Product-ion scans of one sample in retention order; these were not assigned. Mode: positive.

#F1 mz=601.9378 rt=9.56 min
133.085 ... 54 / 289.163 ... 70 / 333.192 ... 64 / 375.184 ... 50 / 377.215 ... 100 / 477.270 ... 59

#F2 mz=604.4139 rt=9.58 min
601.467 ... 9 / 604.418 ... 100

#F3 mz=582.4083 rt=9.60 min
89.059 ... 5 / 117.093 ... 5 / 203.055 ... 5 / 289.162 ... 5 / 333.188 ... 7 / 377.215 ... 10 / 433.244 ... 5 / 475.996 ... 5 / 558.018 ... 11 / 582.403 ... 100

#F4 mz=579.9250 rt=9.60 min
133.085 ... 38 / 203.053 ... 45 / 289.168 ... 34 / 333.187 ... 100 / 433.247 ... 33

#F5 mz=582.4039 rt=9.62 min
184.890 ... 4 / 289.164 ... 5 / 333.188 ... 8 / 377.213 ... 8 / 558.025 ... 6 / 582.405 ... 100

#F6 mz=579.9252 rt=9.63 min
333.188 ... 85 / 334.191 ... 52 / 377.222 ... 100 / 577.525 ... 52

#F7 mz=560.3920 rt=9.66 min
184.889 ... 5 / 333.186 ... 8 / 447.292 ... 4 / 557.434 ... 5 / 560.394 ... 100

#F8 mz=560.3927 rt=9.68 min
89.057 ... 5 / 242.848 ... 5 / 289.161 ... 7 / 333.189 ... 9 / 505.326 ... 5 / 560.392 ... 100

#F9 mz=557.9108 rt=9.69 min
333.188 ... 100

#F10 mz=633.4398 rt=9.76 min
333.186 ... 7 / 377.209 ... 5 / 563.372 ... 4 / 575.330 ... 4 / 631.477 ... 4 / 633.439 ... 100

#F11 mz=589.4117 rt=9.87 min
289.160 ... 7 / 333.191 ... 12 / 558.018 ... 16 / 587.554 ... 5 / 589.414 ... 100

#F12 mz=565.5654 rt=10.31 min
281.297 ... 11 / 282.280 ... 85 / 283.283 ... 18 / 299.306 ... 21 / 309.325 ... 15 / 310.311 ... 100 / 311.315 ... 22 / 327.339 ... 30 / 328.347 ... 8 / 565.565 ... 12

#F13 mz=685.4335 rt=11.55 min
216.922 ... 3 / 609.396 ... 3 / 685.437 ... 100

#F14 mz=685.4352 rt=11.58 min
216.921 ... 2 / 685.435 ... 100

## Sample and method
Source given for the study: food metagenome
MS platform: maXis
Preparation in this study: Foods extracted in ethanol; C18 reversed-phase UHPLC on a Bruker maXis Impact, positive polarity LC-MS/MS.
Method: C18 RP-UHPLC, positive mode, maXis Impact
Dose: 25x dilution
Extract: ethanol
Material: food
Project: FOOD Project - Plate 1
